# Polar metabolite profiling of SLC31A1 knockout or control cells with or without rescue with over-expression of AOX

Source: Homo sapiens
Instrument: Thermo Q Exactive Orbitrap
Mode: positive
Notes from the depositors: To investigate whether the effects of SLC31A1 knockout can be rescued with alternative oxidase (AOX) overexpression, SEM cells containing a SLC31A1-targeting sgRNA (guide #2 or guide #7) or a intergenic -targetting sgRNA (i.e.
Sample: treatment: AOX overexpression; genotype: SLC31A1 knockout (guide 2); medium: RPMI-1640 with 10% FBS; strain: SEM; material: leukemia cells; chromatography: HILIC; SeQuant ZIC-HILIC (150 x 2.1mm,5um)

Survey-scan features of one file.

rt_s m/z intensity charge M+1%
594 264.090 7.6e4 - -
594 212.043 7.2e4 - -
594 167.154 7.1e4 - -
594 142.050 6.1e4 - -
596 138.055 3.3e5 - -
596 296.097 2.9e5 - -
596 184.141 2.7e5 - -
596 625.111 2.4e5 - -
596 630.066 2.2e5 - -
596 174.040 1.8e5 - -
596 402.086 1.7e5 - -
596 251.087 1.6e5 - -
596 112.039 1.5e5 - -
596 428.082 1.4e5 - -
596 167.068 1.4e5 - -
596 446.093 1.3e5 - -
596 315.058 1.2e5 - -
596 277.150 1.1e5 - -
596 213.087 1.0e5 - -
596 490.139 9.5e4 - -
596 352.123 9.3e4 - -
596 278.123 8.6e4 - -
596 412.107 6.2e4 - -
596 773.145 6.2e4 - -
596 791.147 6.2e4 - -
596 229.082 5.6e4 - -
596 431.092 5.2e4 - -
596 404.128 4.9e4 - -
597 233.065 3.5e5 - -
597 384.076 9.5e4 - -
597 351.091 7.5e4 - -
597 421.334 6.3e4 - -
597 201.087 4.9e4 - -
597 445.977 4.6e4 - -
597 365.117 4.3e4 - -
599 215.055 2.7e5 - -
599 260.053 1.2e5 - -
599 75.100 5.8e4 - -
599 488.003 5.3e4 - -
600 325.075 2.6e5 - -
600 615.149 1.6e5 - -
600 451.118 1.4e5 - -
600 255.065 8.8e4 - -
600 393.290 4.9e4 - -
602 129.018 2.4e5 - -
602 380.117 1.2e5 - -
602 306.081 1.2e5 - -
602 197.045 7.8e4 - -
602 184.089 6.8e4 - -
602 422.128 6.4e4 - -
602 433.107 4.2e4 - -
603 757.080 1.6e5 - -
603 414.075 1.5e5 - -
603 338.118 1.5e5 - -
603 396.112 1.1e5 - -
603 658.024 1.0e5 - -
603 173.056 1.0e5 - -
603 244.045 7.7e4 - -
603 481.098 7.5e4 - -
603 371.059 7.3e4 - -
603 141.066 5.3e4 - -
603 416.139 5.2e4 - -
603 129.066 5.0e4 - -
605 231.011 3.5e5 - -
605 226.056 1.3e5 - -
605 235.092 8.3e4 - -
605 222.097 6.2e4 - -
605 301.066 6.2e4 - -
605 161.165 5.3e4 - -
605 287.039 4.7e4 - -
605 169.061 3.6e4 - -
606 472.128 2.7e5 - -
606 439.019 1.2e5 - -
606 164.055 1.1e5 - -
606 206.066 1.1e5 - -
606 318.080 8.1e4 - -
606 595.112 8.0e4 - -
606 233.076 7.5e4 - -
606 187.071 6.6e4 - -
606 241.031 6.5e4 - -
606 354.102 6.3e4 - -
606 234.061 5.8e4 - -
606 349.134 5.0e4 - -
606 166.050 4.5e4 - -
606 172.116 4.4e4 - -
606 225.039 4.3e4 - -
606 422.140 3.8e4 - -
608 363.052 2.2e5 - -
608 358.097 1.8e5 - -
608 246.061 1.5e5 - -
608 381.041 9.9e4 - -
608 270.058 7.4e4 - -
608 277.066 6.8e4 - -
608 365.104 6.4e4 - -
608 425.092 6.2e4 - -
608 139.050 6.1e4 - -
608 184.142 5.9e4 - -
608 195.088 5.8e4 - -
608 251.041 5.0e4 - -
608 344.057 4.8e4 - -
